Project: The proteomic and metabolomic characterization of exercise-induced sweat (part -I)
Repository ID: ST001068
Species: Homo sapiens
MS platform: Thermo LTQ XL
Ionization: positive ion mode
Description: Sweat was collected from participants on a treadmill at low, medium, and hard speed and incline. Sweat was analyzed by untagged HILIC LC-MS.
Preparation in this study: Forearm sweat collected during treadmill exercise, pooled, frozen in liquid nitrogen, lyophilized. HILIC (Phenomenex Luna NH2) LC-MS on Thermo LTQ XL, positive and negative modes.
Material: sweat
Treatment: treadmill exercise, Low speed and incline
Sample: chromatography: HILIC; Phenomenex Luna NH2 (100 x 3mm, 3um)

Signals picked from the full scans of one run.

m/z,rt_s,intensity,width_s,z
124.086,4,1.9e5,4,-
217.105,8,1.6e5,7,-
124.086,19,1.5e5,13,-
124.087,23,1.5e5,7,-
217.105,23,2.0e5,2,-
186.867,25,1.7e5,2,-
195.122,26,1.5e5,10,-
87.091,31,1.6e5,1,-
366.320,34,4.3e5,1,-
322.295,34,3.3e5,1,-
436.398,34,2.1e5,1,-
498.363,34,2.2e5,2,-
321.226,34,4.2e5,1,-
163.133,34,4.1e5,1,-
454.339,34,2.2e5,1,-
382.279,35,1.6e6,1,1
338.253,35,9.3e5,1,-
542.387,35,3.4e5,1,-
500.377,35,2.5e5,2,-
180.159,35,2.3e5,1,-
426.305,35,1.1e6,1,1
470.331,35,1.2e6,2,1
549.415,35,4.9e5,1,-
387.232,35,2.1e5,1,-
514.356,35,1.1e6,2,1
527.401,35,2.5e5,1,-
535.400,36,3.8e5,1,-
207.159,36,2.5e5,2,-
238.120,36,4.3e5,2,-
251.185,36,2.4e5,2,-
402.269,37,4.9e5,1,-
358.243,38,6.4e5,1,-
446.295,38,3.9e5,1,-
314.217,38,3.6e5,2,-
490.321,38,2.9e5,1,-
135.101,38,2.9e5,1,-
74.060,38,1.6e5,3,-
152.128,38,3.3e5,1,-
217.104,39,1.3e6,3,-
437.237,39,3.3e5,1,-
300.201,39,1.1e7,1,1
388.253,39,9.7e6,1,1
344.227,39,9.1e6,1,1
432.279,39,8.1e6,1,1
476.305,39,6.1e6,1,1
520.331,39,4.0e6,1,1
283.175,39,3.4e6,1,1
305.157,39,1.3e6,1,-
467.300,39,9.6e5,1,2
489.313,39,6.9e5,1,2
284.331,39,6.6e5,1,-
511.324,39,4.4e5,1,2
349.183,39,3.8e5,1,-
393.208,39,3.5e5,1,-
371.226,39,3.0e5,1,-
365.158,39,2.1e5,1,-
321.131,39,2.1e5,1,-
239.149,39,8.6e6,2,1
256.175,39,8.3e6,2,1
423.275,39,1.4e6,1,2
445.287,39,1.3e6,1,2
327.200,39,8.2e5,1,-
533.339,39,4.4e5,1,-
401.263,39,4.1e5,1,-
195.122,40,7.0e6,3,1
261.130,40,2.0e6,2,1
402.355,40,3.5e5,1,-
428.372,40,3.4e5,1,-
144.982,40,2.6e5,1,-
212.149,40,3.3e6,3,1
230.247,40,6.0e5,1,-
151.096,40,2.3e5,3,-
130.159,40,1.1e6,1,-
284.207,40,1.0e6,4,-
506.314,40,2.4e5,1,-
328.232,40,3.4e5,4,-
100.075,40,2.4e5,2,-
462.289,40,4.2e5,6,-
206.138,41,9.3e5,3,-
374.238,41,6.5e5,5,-
313.185,41,3.4e5,5,-
240.180,41,5.1e5,4,-
286.186,41,1.7e5,4,-
269.159,42,2.6e5,4,-
506.317,42,1.6e5,1,-
358.241,42,1.7e5,3,-
335.167,43,8.4e5,3,1
357.210,43,1.5e5,2,-
247.115,44,3.2e5,4,-
418.263,44,6.7e5,6,-
379.193,44,5.8e5,3,-
330.212,44,4.3e5,4,-
423.218,44,2.4e5,4,-
291.141,44,8.3e5,4,-
261.130,46,2.4e5,10,-
197.103,47,1.9e5,3,-
139.050,47,1.5e7,3,-
144.982,47,2.3e5,5,-
121.039,47,1.5e6,3,-
140.053,48,1.0e6,3,-
161.032,48,9.9e5,2,-
186.874,48,1.5e5,2,-
79.989,49,1.3e6,3,-
427.159,49,2.2e5,3,-
305.156,49,1.7e5,6,-
110.081,49,1.9e5,2,-
430.388,49,1.7e5,2,-
402.357,49,2.5e5,2,-
363.285,50,2.4e5,4,-
428.373,50,2.1e5,2,-
409.153,50,2.4e5,4,-
186.877,50,1.5e5,1,-
100.112,51,6.0e5,21,-
130.159,51,5.0e5,3,-
319.259,52,2.1e5,6,-
409.150,52,2.4e5,2,-
64.015,53,1.3e7,5,1
105.042,53,2.3e6,5,1
186.863,54,1.5e5,1,-
230.248,54,4.6e5,3,-
121.072,54,3.4e5,3,-
186.884,54,1.7e5,3,-
61.039,54,5.9e6,5,-
427.159,54,2.0e5,4,-
78.066,54,3.7e5,5,-
192.159,54,2.6e5,7,-
102.066,55,2.4e5,5,-
239.148,57,1.8e5,3,-
146.154,60,1.6e5,2,-
102.127,62,1.7e5,8,-
74.060,64,1.9e5,2,-
235.119,65,9.4e5,5,-
186.883,65,1.6e5,2,-
140.053,66,2.6e6,4,1
139.050,67,3.8e7,4,-
343.295,67,1.4e6,9,1
178.143,68,4.5e6,2,1
186.871,68,1.6e5,2,-
365.277,68,1.5e5,4,-
227.125,68,4.2e5,2,-
136.048,68,2.2e5,3,-
212.149,68,2.0e5,6,-
239.149,69,1.7e5,4,-
261.130,69,1.6e5,2,-
114.066,69,1.8e6,4,-
118.086,69,4.6e5,6,-
256.175,70,1.5e5,3,-
116.070,70,2.2e5,8,-
326.217,70,2.1e5,2,-
90.055,70,3.0e5,5,-
457.311,71,1.4e5,1,-
132.138,71,3.2e5,3,-
146.117,72,2.5e5,3,-
74.096,73,2.5e6,4,-
177.043,77,5.4e5,2,-
285.046,77,2.3e5,6,-
181.037,77,1.6e5,1,-
104.107,77,9.1e6,2,1
134.117,80,1.4e6,2,-
86.096,80,2.0e5,4,-
179.040,81,4.8e5,6,-
287.043,81,1.8e5,3,-
181.037,81,1.6e5,4,-
150.112,84,7.1e6,5,-
151.115,84,5.4e5,5,-
301.285,85,2.1e5,7,-
217.104,86,1.6e5,5,-
104.107,88,5.2e5,4,-
164.128,90,4.4e6,5,1
186.870,91,1.5e5,1,-
151.115,94,2.1e5,4,-
217.104,94,2.0e5,5,-
217.104,102,2.3e5,3,-
90.091,103,1.8e6,13,-
74.060,105,2.3e5,5,-
186.876,107,1.6e5,1,-
217.105,107,2.1e5,2,-
116.070,112,2.1e5,22,-
186.874,113,1.5e5,3,-
186.868,122,1.7e5,1,-
217.104,123,2.3e5,4,-
186.867,123,1.5e5,4,-
231.170,126,2.0e5,8,-
107.089,131,1.6e5,5,-
88.075,132,3.1e5,10,-
186.866,132,1.7e5,2,-
106.086,132,2.3e6,9,-
124.086,133,1.8e5,1,-
87.091,134,1.6e5,7,-
126.021,135,1.9e5,5,-
217.105,144,1.9e5,9,-
186.871,144,1.7e5,2,-
409.152,146,1.4e5,3,-
141.065,147,1.6e5,5,-
217.104,148,3.9e5,3,-
76.075,149,6.3e5,10,-
182.160,152,2.0e5,3,-
409.151,157,1.7e5,6,-
115.086,158,5.7e6,10,1
217.104,159,2.0e5,9,-
70.065,160,1.6e5,10,-
144.102,163,3.7e5,7,-
409.150,164,1.5e5,4,-
100.112,166,4.6e5,94,-
118.086,166,7.8e5,7,-
186.877,167,1.6e5,1,-
105.042,168,5.0e5,23,-
130.050,168,2.5e5,4,-
120.080,169,2.3e5,8,-
138.115,170,6.0e5,18,-
166.086,171,3.3e6,9,-
167.089,172,3.6e5,8,-
176.113,172,1.0e7,10,-
129.104,172,5.3e5,8,-
175.109,173,7.6e5,9,-
353.123,176,1.9e5,7,-
427.159,178,2.8e5,15,-
186.872,178,1.5e5,3,-
92.110,181,1.1e6,18,-
132.102,181,8.1e6,18,1
139.119,181,1.3e7,18,-
86.096,181,8.0e5,18,-
186.862,183,1.7e5,2,-
62.060,185,5.2e5,10,-
409.151,185,1.9e5,16,-
217.104,188,1.9e5,3,-
122.081,196,2.1e5,11,-
86.096,196,2.2e5,8,-
186.875,202,1.7e5,1,-
109.063,202,1.8e5,6,-
409.150,202,1.7e5,18,-
158.068,203,2.9e5,7,-
156.072,203,6.9e6,8,-
155.069,203,3.8e5,7,-
427.161,204,1.6e5,6,-
150.058,204,5.2e5,7,-
138.048,204,4.2e5,7,-
90.055,205,1.8e5,10,-
125.937,206,2.1e5,13,-
186.871,208,1.6e5,2,-
84.911,210,1.7e5,14,-
205.097,216,3.2e6,8,1
123.096,216,1.5e5,4,-
188.070,217,6.1e5,7,-
427.160,218,2.7e5,7,-
118.086,218,7.6e6,9,-
72.080,219,6.5e5,10,-
176.113,220,1.7e5,1,-
124.100,220,6.0e6,8,-
119.089,220,4.7e5,6,-
77.091,220,4.5e5,8,-
74.060,220,1.6e5,7,-
186.877,221,1.5e5,1,-
116.070,221,1.3e7,8,1
121.081,221,5.1e5,6,-
70.065,221,3.0e5,8,-
75.075,222,3.2e5,5,-
122.084,222,1.4e7,8,-
123.096,222,1.8e5,2,-
139.050,225,1.8e5,9,-
195.122,229,1.7e5,3,-
79.982,230,1.5e5,2,-
90.091,232,1.6e5,9,-
79.997,232,1.6e5,3,-
80.993,235,9.8e5,24,-
292.845,235,2.9e5,17,-
122.924,235,1.8e6,17,-
208.884,235,2.9e5,14,-
374.808,235,1.6e5,8,-
81.988,236,3.3e6,25,-
206.885,236,1.4e6,19,-
290.847,236,1.0e6,19,-
79.989,237,4.1e7,26,-
79.982,239,2.0e5,4,-
124.922,240,3.4e5,9,-
79.973,240,1.5e5,1,-
79.997,242,1.9e5,6,-
80.986,243,2.2e5,17,-
115.086,246,2.5e5,11,-
74.060,250,1.5e5,7,-
268.020,252,2.3e5,5,-
257.992,252,1.6e5,5,-
191.104,253,1.5e5,6,-
192.108,253,2.1e6,8,-
182.081,253,1.6e6,8,-
186.884,254,1.5e5,3,-
257.993,256,1.7e5,1,-
183.084,256,1.6e5,1,-
233.078,257,1.7e5,12,-
72.081,259,1.5e5,9,-
195.122,261,1.4e5,3,-
233.078,264,1.6e5,4,-
90.091,265,1.4e5,2,-
233.078,268,1.7e5,7,-
90.091,269,1.5e5,3,-
74.060,272,1.5e5,26,-
235.165,274,6.0e5,7,-
118.086,275,2.4e6,11,1
233.079,275,1.6e5,2,-
174.938,279,1.8e5,3,-
186.865,279,1.4e5,2,-
242.925,280,3.0e5,4,-
64.010,281,2.8e5,2,-
105.042,282,1.4e7,12,1
65.019,282,1.6e6,12,-
65.012,283,2.6e5,10,-
64.015,283,6.7e7,13,-
74.060,284,1.7e5,4,-
226.951,284,9.4e6,10,1
158.964,284,7.6e6,12,1
90.976,284,4.6e6,12,-
294.938,284,2.5e6,10,-
362.926,284,1.9e6,9,-
132.003,284,1.3e6,10,-
430.913,284,9.8e5,9,-
498.900,284,3.7e5,7,-
136.982,284,2.6e5,4,-
64.020,286,5.4e5,3,-
186.877,287,1.5e5,1,-
90.091,289,1.8e5,14,-
74.060,289,1.5e5,1,-
64.020,291,3.3e5,5,-
64.010,291,2.3e5,4,-
64.022,291,1.7e5,2,-
136.982,292,1.7e5,1,-
115.086,292,4.8e5,15,-
124.100,292,1.9e5,6,-
74.060,292,1.5e5,3,-
186.877,295,1.6e5,3,-
186.871,297,1.6e5,2,-
90.091,298,1.8e5,6,-
186.867,301,1.6e5,2,-
195.121,304,1.5e5,2,-
186.866,307,1.6e5,2,-
122.084,312,1.6e5,2,-
120.065,313,5.5e5,12,-
164.029,314,1.5e5,10,-
195.122,315,1.8e5,11,-
125.076,317,1.9e5,14,-
124.100,321,1.5e5,6,-
162.112,325,3.8e5,6,-
65.019,325,1.4e5,10,-
409.151,326,2.1e5,3,-
72.081,326,1.5e5,1,-
409.149,327,2.0e5,4,-
94.062,327,1.1e6,4,-
427.160,327,3.0e5,4,-
90.055,327,6.5e6,5,1
186.867,327,1.7e5,3,-
186.874,332,1.6e5,1,-
72.080,335,1.7e5,24,-
150.013,344,2.4e5,10,-
132.076,345,2.8e5,3,-
106.049,346,2.3e6,4,-
133.060,346,1.0e6,3,-
177.024,346,1.8e5,3,-
110.057,346,1.5e5,3,-
147.076,349,2.3e5,3,-
247.140,351,3.7e5,4,-
87.091,353,2.4e5,18,-
76.039,355,1.3e6,4,-
79.043,356,1.6e5,4,-
75.100,359,1.5e5,8,-
124.087,360,1.6e5,4,-
86.096,361,1.6e5,12,-
115.086,363,1.9e5,8,-
267.108,363,4.3e5,2,-
186.895,370,1.5e5,2,-
186.871,370,1.5e5,1,-
86.096,372,1.6e5,9,-
72.080,374,1.8e5,14,-
186.858,376,1.6e5,4,-
286.150,377,3.6e5,2,-
176.103,378,1.4e7,2,1
159.076,378,2.2e6,2,-
198.085,378,4.4e5,3,-
139.119,379,1.9e5,6,-
115.086,379,2.2e5,3,-
147.076,380,2.3e5,1,-
75.100,380,1.9e5,24,-
124.086,381,1.5e5,5,-
186.863,383,1.5e5,2,-
86.096,384,1.8e5,15,-
168.076,385,1.1e6,3,-
124.086,386,1.5e5,10,-
72.080,386,1.5e5,4,-
154.074,386,3.9e6,2,-
148.060,386,3.5e6,2,1
130.050,386,2.5e5,1,-
136.063,387,2.1e5,2,-
153.071,387,1.8e5,1,-
186.866,389,1.5e5,1,-
139.119,389,1.5e5,17,-
110.071,390,2.8e5,5,-
156.076,390,1.1e7,4,1
165.088,390,3.2e6,4,-
139.055,396,4.0e5,2,-
134.045,396,4.8e5,2,-
72.080,397,2.0e5,10,-
186.871,398,2.0e5,1,-
